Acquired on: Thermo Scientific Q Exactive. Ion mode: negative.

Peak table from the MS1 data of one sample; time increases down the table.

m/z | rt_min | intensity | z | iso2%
742.990 | 17.00 | 2.5e5 | - | -
141.060 | 17.00 | 1.4e5 | - | -
510.944 | 17.00 | 1.2e5 | - | -
837.978 | 17.00 | 4.3e5 | - | -
862.503 | 17.00 | 4.3e5 | - | -
628.969 | 17.00 | 2.9e5 | - | -
729.945 | 17.00 | 2.2e5 | - | -
248.986 | 17.00 | 1.5e5 | - | -
676.991 | 17.00 | 1.4e5 | - | -
570.961 | 17.00 | 1.2e5 | - | -
650.987 | 17.01 | 5.6e5 | - | -
669.478 | 17.01 | 5.1e5 | - | -
829.488 | 17.01 | 4.4e5 | - | -
874.485 | 17.01 | 3.6e5 | - | -
362.987 | 17.01 | 2.9e5 | - | -
963.972 | 17.01 | 2.6e5 | - | -
884.955 | 17.01 | 2.9e5 | - | -
534.995 | 17.01 | 2.8e5 | - | -
940.012 | 17.02 | 3.3e5 | - | -
595.462 | 17.02 | 3.1e5 | - | -
838.955 | 17.02 | 2.9e5 | - | -
638.946 | 17.02 | 2.7e5 | - | -
846.028 | 17.02 | 2.6e5 | - | -
736.006 | 17.02 | 2.5e5 | - | -
525.998 | 17.02 | 2.4e5 | - | -
714.955 | 17.03 | 3.4e5 | - | -
688.972 | 17.03 | 3.3e5 | - | -
255.233 | 17.03 | 2.7e5 | - | -
82.003 | 17.03 | 7.4e5 | - | -
154.062 | 17.03 | 2.8e5 | - | -
877.976 | 17.03 | 2.4e5 | - | -
619.019 | 17.03 | 2.0e5 | - | -
227.005 | 17.03 | 1.3e5 | - | -
554.991 | 17.04 | 5.3e5 | - | -
463.969 | 17.04 | 4.7e5 | - | -
696.931 | 17.04 | 3.6e5 | - | -
624.981 | 17.04 | 4.4e5 | - | -
885.963 | 17.04 | 4.0e5 | - | -
706.984 | 17.04 | 2.8e5 | - | -
800.965 | 17.04 | 1.6e5 | - | -
412.967 | 17.04 | 1.5e5 | - | -
612.501 | 17.04 | 1.2e5 | - | -
542.480 | 17.05 | 4.5e5 | - | -
882.471 | 17.05 | 1.5e5 | - | -
144.024 | 17.05 | 5.5e5 | - | -
377.091 | 17.05 | 3.3e5 | - | -
639.955 | 17.05 | 3.1e5 | - | -
687.019 | 17.05 | 3.0e5 | - | -
340.989 | 17.05 | 2.1e5 | - | -
783.991 | 17.05 | 1.4e5 | - | -
815.016 | 17.05 | 1.3e5 | - | -
468.945 | 17.06 | 5.0e5 | - | -
942.939 | 17.06 | 4.8e5 | - | -
807.955 | 17.06 | 3.5e5 | - | -
659.978 | 17.06 | 3.5e5 | 1 | -
265.074 | 17.06 | 2.4e5 | - | -
561.975 | 17.07 | 6.3e5 | - | -
706.485 | 17.07 | 6.3e5 | - | -
550.948 | 17.07 | 4.7e5 | - | -
493.491 | 17.07 | 4.6e5 | - | -
919.980 | 17.07 | 4.5e5 | - | -
183.013 | 17.07 | 4.4e5 | - | -
747.987 | 17.07 | 4.2e5 | - | -
534.981 | 17.07 | 3.5e5 | - | -
756.979 | 17.07 | 2.9e5 | - | -
824.993 | 17.07 | 1.3e5 | - | -
694.505 | 17.07 | 4.2e5 | - | -
643.977 | 17.07 | 3.9e5 | - | -
647.971 | 17.07 | 3.7e5 | - | -
788.989 | 17.07 | 2.9e5 | - | -
554.489 | 17.07 | 5.0e5 | - | -
669.970 | 17.07 | 4.4e5 | - | -
922.972 | 17.07 | 4.3e5 | - | -
841.470 | 17.07 | 4.3e5 | - | -
307.003 | 17.07 | 3.4e5 | - | -
956.486 | 17.07 | 2.8e5 | - | -
759.966 | 17.07 | 2.7e5 | - | -
823.012 | 17.07 | 1.5e5 | - | -
823.982 | 17.07 | 1.3e5 | - | -
693.965 | 17.07 | 1.3e5 | - | -
852.949 | 17.08 | 7.8e5 | - | -
837.979 | 17.08 | 5.4e5 | - | -
814.017 | 17.08 | 4.4e5 | - | -
725.952 | 17.08 | 3.3e5 | - | -
156.001 | 17.08 | 3.0e5 | - | -
881.047 | 17.08 | 2.6e5 | - | -
140.009 | 17.08 | 2.4e5 | - | -
695.005 | 17.08 | 1.5e5 | - | -
541.097 | 17.08 | 1.3e5 | - | -
500.977 | 17.09 | 8.8e5 | - | -
788.489 | 17.09 | 5.7e5 | - | -
612.001 | 17.09 | 5.3e5 | - | -
735.506 | 17.09 | 4.2e5 | - | -
404.980 | 17.09 | 3.4e5 | - | -
777.008 | 17.09 | 3.4e5 | - | -
555.016 | 17.09 | 2.8e5 | - | -
987.012 | 17.09 | 2.6e5 | - | -
800.966 | 17.09 | 2.5e5 | - | -
729.945 | 17.09 | 1.6e5 | - | -
859.011 | 17.09 | 1.5e5 | - | -
521.969 | 17.09 | 3.5e5 | - | -
505.472 | 17.09 | 1.6e5 | - | -
624.979 | 17.10 | 4.0e5 | - | -
374.005 | 17.10 | 3.9e5 | - | -
681.959 | 17.10 | 3.0e5 | - | -
805.027 | 17.10 | 2.9e5 | - | -
996.989 | 17.10 | 2.7e5 | - | -
876.968 | 17.10 | 1.6e5 | - | -
458.966 | 17.10 | 1.3e5 | - | -
120.020 | 17.10 | 1.3e5 | - | -
466.954 | 17.10 | 1.2e5 | - | -
125.993 | 17.11 | 2.5e5 | - | -
697.960 | 17.11 | 1.3e5 | - | -
534.995 | 17.11 | 1.3e5 | - | -
975.955 | 17.11 | 1.3e5 | - | -
845.965 | 17.11 | 3.7e5 | - | -
141.055 | 17.11 | 2.6e5 | - | -
424.981 | 17.11 | 1.6e5 | - | -
504.995 | 17.11 | 1.5e5 | - | -
795.974 | 17.12 | 3.5e5 | - | -
896.018 | 17.12 | 3.1e5 | - | -
72.009 | 17.12 | 2.8e5 | - | -
280.985 | 17.12 | 2.7e5 | - | -
742.990 | 17.12 | 2.6e5 | - | -
605.017 | 17.12 | 2.5e5 | - | -
915.485 | 17.12 | 5.5e5 | - | -
542.481 | 17.12 | 5.0e5 | - | -
952.494 | 17.12 | 3.3e5 | - | -
261.978 | 17.12 | 2.9e5 | - | -
330.988 | 17.12 | 2.6e5 | - | -
240.973 | 17.12 | 1.6e5 | - | -
472.036 | 17.13 | 3.6e5 | - | -
494.995 | 17.13 | 3.3e5 | - | -
469.351 | 17.13 | 3.0e5 | - | -
723.526 | 17.13 | 2.7e5 | - | -
181.087 | 17.13 | 2.6e5 | - | -
669.478 | 17.13 | 6.4e5 | - | -
583.481 | 17.13 | 5.0e5 | - | -
140.959 | 17.13 | 4.3e5 | - | -
520.973 | 17.13 | 3.5e5 | - | -
811.948 | 17.13 | 3.5e5 | - | -
463.969 | 17.13 | 3.2e5 | - | -
985.509 | 17.13 | 2.2e5 | - | -
471.984 | 17.14 | 4.7e5 | - | -
766.954 | 17.14 | 3.1e5 | - | -
248.996 | 17.14 | 1.5e5 | - | -
892.026 | 17.14 | 1.4e5 | - | -
323.003 | 17.14 | 1.3e5 | - | -
676.964 | 17.14 | 9.0e5 | - | -
624.482 | 17.14 | 6.6e5 | - | -
673.972 | 17.14 | 5.4e5 | - | -
858.509 | 17.14 | 4.2e5 | - | -
434.948 | 17.14 | 2.7e5 | - | -
695.005 | 17.14 | 2.6e5 | - | -
122.025 | 17.14 | 1.8e5 | - | -
626.942 | 17.14 | 1.6e5 | - | -
768.521 | 17.15 | 9.0e5 | - | -
758.967 | 17.15 | 7.7e5 | 1 | -
602.976 | 17.15 | 5.6e5 | - | -
631.968 | 17.15 | 4.4e5 | - | -
576.997 | 17.15 | 4.3e5 | - | -
728.020 | 17.15 | 4.0e5 | - | -
562.971 | 17.15 | 3.9e5 | - | -
101.061 | 17.15 | 3.8e5 | - | -
469.359 | 17.15 | 3.2e5 | - | -
583.982 | 17.15 | 3.2e5 | - | -
718.960 | 17.15 | 3.2e5 | - | -
920.042 | 17.15 | 3.0e5 | - | -
636.491 | 17.15 | 2.7e5 | - | -
747.486 | 17.15 | 4.8e5 | 2 | -
751.974 | 17.15 | 3.2e5 | - | -
198.975 | 17.15 | 3.1e5 | - | -
100.004 | 17.15 | 2.7e5 | - | -
720.949 | 17.15 | 2.4e5 | - | -
279.990 | 17.15 | 2.4e5 | - | -
227.005 | 17.15 | 1.2e5 | - | -
561.975 | 17.16 | 6.4e5 | - | -
694.505 | 17.16 | 5.4e5 | - | -
141.067 | 17.16 | 4.6e5 | - | -
805.027 | 17.16 | 3.8e5 | - | -
701.990 | 17.16 | 3.5e5 | - | -
674.537 | 17.16 | 3.4e5 | - | -
874.984 | 17.16 | 3.3e5 | - | -
833.982 | 17.16 | 3.1e5 | - | -
669.971 | 17.16 | 3.0e5 | - | -
199.170 | 17.16 | 2.7e5 | - | -
763.958 | 17.16 | 1.6e5 | - | -
525.998 | 17.16 | 1.2e5 | - | -
755.975 | 17.16 | 4.7e5 | - | -
776.508 | 17.16 | 4.7e5 | - | -
682.023 | 17.16 | 2.9e5 | - | -
923.473 | 17.16 | 2.7e5 | - | -
940.512 | 17.16 | 2.7e5 | - | -
662.010 | 17.16 | 2.4e5 | - | -
639.956 | 17.16 | 1.6e5 | - | -
684.952 | 17.16 | 1.3e5 | - | -
815.016 | 17.17 | 1.3e5 | - | -
723.025 | 17.17 | 4.8e5 | - | -
911.491 | 17.17 | 3.7e5 | - | -
553.959 | 17.17 | 3.3e5 | - | -
180.038 | 17.17 | 3.1e5 | - | -
521.968 | 17.17 | 3.1e5 | - | -
959.977 | 17.17 | 1.6e5 | - | -
942.999 | 17.17 | 1.2e5 | - | -
665.484 | 17.18 | 7.0e5 | - | -
721.959 | 17.18 | 3.9e5 | - | -
919.982 | 17.18 | 3.6e5 | - | -
636.463 | 17.18 | 3.4e5 | - | -
706.985 | 17.18 | 3.3e5 | - | -
829.990 | 17.18 | 3.2e5 | - | -
681.959 | 17.18 | 2.1e5 | - | -
860.936 | 17.18 | 4.7e5 | - | -
361.992 | 17.18 | 3.7e5 | - | -
688.973 | 17.18 | 3.6e5 | - | -
469.355 | 17.18 | 3.2e5 | - | -
513.487 | 17.18 | 3.2e5 | - | -
794.966 | 17.18 | 3.0e5 | - | -
154.062 | 17.18 | 3.0e5 | - | -
676.992 | 17.18 | 2.8e5 | - | -
171.027 | 17.18 | 1.7e5 | - | -
98.975 | 17.18 | 1.2e5 | - | -
838.543 | 17.19 | 3.4e5 | - | -
884.957 | 17.19 | 1.2e5 | - | -
653.504 | 17.19 | 4.6e5 | - | -
934.952 | 17.19 | 4.0e5 | - | -
612.502 | 17.19 | 3.4e5 | - | -
877.976 | 17.19 | 3.0e5 | - | -
365.963 | 17.19 | 2.6e5 | - | -
756.979 | 17.19 | 1.6e5 | - | -
346.009 | 17.19 | 1.4e5 | - | -
591.969 | 17.20 | 3.2e5 | - | -
887.029 | 17.20 | 2.7e5 | - | -
509.967 | 17.20 | 1.5e5 | - | -
899.011 | 17.20 | 4.4e5 | - | -
155.032 | 17.20 | 3.7e5 | - | -
280.978 | 17.20 | 3.0e5 | - | -
677.960 | 17.20 | 1.4e5 | - | -
144.024 | 17.21 | 6.2e5 | - | -
694.505 | 17.21 | 5.2e5 | - | -
904.985 | 17.21 | 3.8e5 | - | -
893.950 | 17.21 | 3.6e5 | - | -
494.995 | 17.21 | 3.6e5 | - | -
87.045 | 17.21 | 3.1e5 | - | -
520.973 | 17.21 | 3.0e5 | - | -
245.997 | 17.21 | 1.5e5 | - | -
120.017 | 17.21 | 1.3e5 | - | -
669.978 | 17.21 | 4.6e5 | - | -
951.993 | 17.21 | 4.5e5 | - | -
682.023 | 17.21 | 3.0e5 | - | -
757.041 | 17.21 | 2.7e5 | - | -
870.992 | 17.21 | 2.6e5 | - | -
876.969 | 17.21 | 2.3e5 | - | -
723.025 | 17.22 | 5.1e5 | - | -
874.485 | 17.22 | 4.8e5 | - | -
759.468 | 17.22 | 4.2e5 | - | -
632.951 | 17.22 | 4.1e5 | - | -
424.981 | 17.22 | 3.1e5 | - | -
882.472 | 17.22 | 2.8e5 | - | -
674.948 | 17.22 | 2.4e5 | - | -
447.968 | 17.22 | 1.2e5 | - | -
803.961 | 17.22 | 4.6e5 | - | -
851.024 | 17.22 | 4.0e5 | - | -
562.970 | 17.22 | 3.7e5 | - | -
636.043 | 17.22 | 2.7e5 | - | -
710.968 | 17.22 | 1.5e5 | - | -
653.002 | 17.23 | 9.2e5 | - | -
82.003 | 17.23 | 7.6e5 | - | -
869.991 | 17.23 | 7.6e5 | - | -
124.002 | 17.23 | 6.9e5 | - | -
628.476 | 17.23 | 6.8e5 | - | -
687.019 | 17.23 | 5.9e5 | - | -
829.489 | 17.23 | 4.9e5 | - | -
769.022 | 17.23 | 4.4e5 | - | -
639.955 | 17.23 | 3.9e5 | - | -
633.536 | 17.23 | 3.4e5 | - | -
521.969 | 17.23 | 3.2e5 | - | -
764.528 | 17.23 | 2.9e5 | - | -
838.953 | 17.23 | 2.8e5 | - | -
633.980 | 17.23 | 2.7e5 | - | -
263.149 | 17.23 | 2.5e5 | - | -
626.943 | 17.23 | 1.5e5 | - | -
125.993 | 17.23 | 1.3e5 | - | -
109.041 | 17.23 | 7.5e5 | - | -
113.993 | 17.23 | 4.1e5 | - | -
643.978 | 17.23 | 3.9e5 | - | -
468.706 | 17.23 | 3.4e5 | - | -
713.970 | 17.23 | 3.1e5 | - | -
619.020 | 17.23 | 2.9e5 | - | -
551.453 | 17.23 | 1.6e5 | - | -
920.545 | 17.23 | 1.5e5 | - | -
845.463 | 17.24 | 3.7e5 | 2 | -
665.985 | 17.24 | 3.5e5 | - | -
896.019 | 17.24 | 3.2e5 | - | -
778.934 | 17.24 | 2.7e5 | - | -
804.461 | 17.24 | 2.3e5 | - | -
570.985 | 17.24 | 1.6e5 | - | -
899.512 | 17.24 | 6.0e5 | - | -
922.972 | 17.24 | 4.8e5 | - | -
587.475 | 17.24 | 4.7e5 | - | -
967.966 | 17.24 | 3.7e5 | - | -
733.015 | 17.24 | 3.6e5 | - | -
987.010 | 17.24 | 3.3e5 | - | -
777.007 | 17.24 | 3.2e5 | - | -
774.973 | 17.24 | 2.8e5 | - | -
534.996 | 17.24 | 2.0e5 | - | -
968.467 | 17.24 | 1.7e5 | - | -
594.961 | 17.25 | 4.3e5 | - | -
823.010 | 17.25 | 3.7e5 | - | -
551.443 | 17.25 | 1.2e5 | - | -
787.987 | 17.25 | 8.4e5 | - | -
610.969 | 17.25 | 7.6e5 | - | -
751.480 | 17.25 | 7.0e5 | - | -
387.276 | 17.25 | 6.3e5 | - | -
841.470 | 17.25 | 3.8e5 | - | -
756.949 | 17.25 | 1.4e5 | - | -
828.988 | 17.26 | 8.9e5 | - | -
386.780 | 17.26 | 8.7e5 | - | -
455.013 | 17.26 | 7.6e5 | - | -
797.541 | 17.26 | 6.9e5 | - | -
817.510 | 17.26 | 5.5e5 | - | -
973.527 | 17.26 | 4.0e5 | - | -
881.048 | 17.26 | 3.4e5 | - | -
859.009 | 17.26 | 3.0e5 | - | -
546.473 | 17.26 | 1.6e5 | - | -
911.991 | 17.26 | 1.6e5 | - | -
550.616 | 17.26 | 1.5e5 | - | -
914.984 | 17.26 | 7.7e5 | - | -
799.968 | 17.26 | 7.1e5 | - | -
265.017 | 17.26 | 6.2e5 | - | -
141.965 | 17.26 | 5.1e5 | - | -
412.991 | 17.26 | 4.3e5 | - | -
940.013 | 17.26 | 4.0e5 | - | -
631.967 | 17.26 | 3.4e5 | - | -
764.528 | 17.26 | 1.6e5 | - | -
886.962 | 17.26 | 1.5e5 | - | -
346.009 | 17.26 | 1.4e5 | - | -
735.506 | 17.27 | 5.1e5 | - | -
747.487 | 17.27 | 5.1e5 | - | -
463.969 | 17.27 | 3.1e5 | - | -
180.037 | 17.27 | 2.6e5 | - | -
886.465 | 17.27 | 3.1e5 | - | -
892.026 | 17.27 | 2.8e5 | - | -
729.975 | 17.27 | 2.5e5 | - | -
248.996 | 17.27 | 1.5e5 | - | -
644.975 | 17.28 | 5.1e5 | - | -
603.973 | 17.28 | 4.0e5 | - | -
963.974 | 17.28 | 2.9e5 | - | -
447.967 | 17.28 | 2.8e5 | - | -
763.959 | 17.28 | 1.7e5 | - | -
846.529 | 17.28 | 1.6e5 | - | -
732.014 | 17.28 | 7.5e5 | - | -
747.986 | 17.28 | 4.2e5 | - | -
468.707 | 17.28 | 4.1e5 | - | -
818.011 | 17.29 | 4.0e5 | - | -
605.016 | 17.29 | 4.0e5 | - | -
534.995 | 17.29 | 3.3e5 | - | -
621.997 | 17.29 | 2.8e5 | - | -
981.513 | 17.29 | 2.6e5 | - | -
928.030 | 17.29 | 1.6e5 | - | -
874.987 | 17.29 | 2.9e5 | - | -
695.006 | 17.29 | 1.7e5 | - | -
674.976 | 17.30 | 4.4e5 | - | -
718.960 | 17.30 | 3.4e5 | - | -
504.996 | 17.30 | 2.9e5 | - | -
703.010 | 17.30 | 2.7e5 | - | -
823.012 | 17.30 | 2.6e5 | - | -
362.981 | 17.30 | 2.1e5 | - | -
645.476 | 17.30 | 1.6e5 | - | -
677.466 | 17.30 | 1.4e5 | - | -
764.026 | 17.30 | 4.6e5 | - | -
751.977 | 17.30 | 3.9e5 | - | -
125.993 | 17.30 | 3.2e5 | - | -
109.041 | 17.31 | 7.0e5 | - | -
692.972 | 17.31 | 5.7e5 | - | -
881.971 | 17.31 | 5.0e5 | - | -
863.004 | 17.31 | 4.7e5 | - | -
562.970 | 17.31 | 4.4e5 | - | -
486.982 | 17.31 | 4.2e5 | - | -
713.970 | 17.31 | 3.1e5 | - | -
513.487 | 17.31 | 2.6e5 | - | -
529.986 | 17.31 | 1.7e5 | - | -
915.987 | 17.31 | 1.5e5 | - | -
180.041 | 17.31 | 1.5e5 | - | -
776.007 | 17.31 | 9.1e5 | - | -
758.967 | 17.31 | 7.3e5 | - | -
635.991 | 17.31 | 6.6e5 | 1 | -
646.018 | 17.31 | 4.1e5 | - | -
676.992 | 17.31 | 4.0e5 | - | -
846.029 | 17.31 | 4.0e5 | - | -
896.019 | 17.31 | 3.7e5 | - | -
377.091 | 17.31 | 1.8e5 | - | -
181.088 | 17.31 | 1.8e5 | - | -
346.009 | 17.31 | 1.5e5 | - | -
968.467 | 17.31 | 1.4e5 | - | -
903.505 | 17.32 | 9.4e5 | - | -
821.502 | 17.32 | 9.3e5 | - | -
386.779 | 17.32 | 8.7e5 | - | -
698.999 | 17.32 | 8.3e5 | - | -
628.477 | 17.32 | 7.4e5 | - | -
800.469 | 17.32 | 4.7e5 | - | -
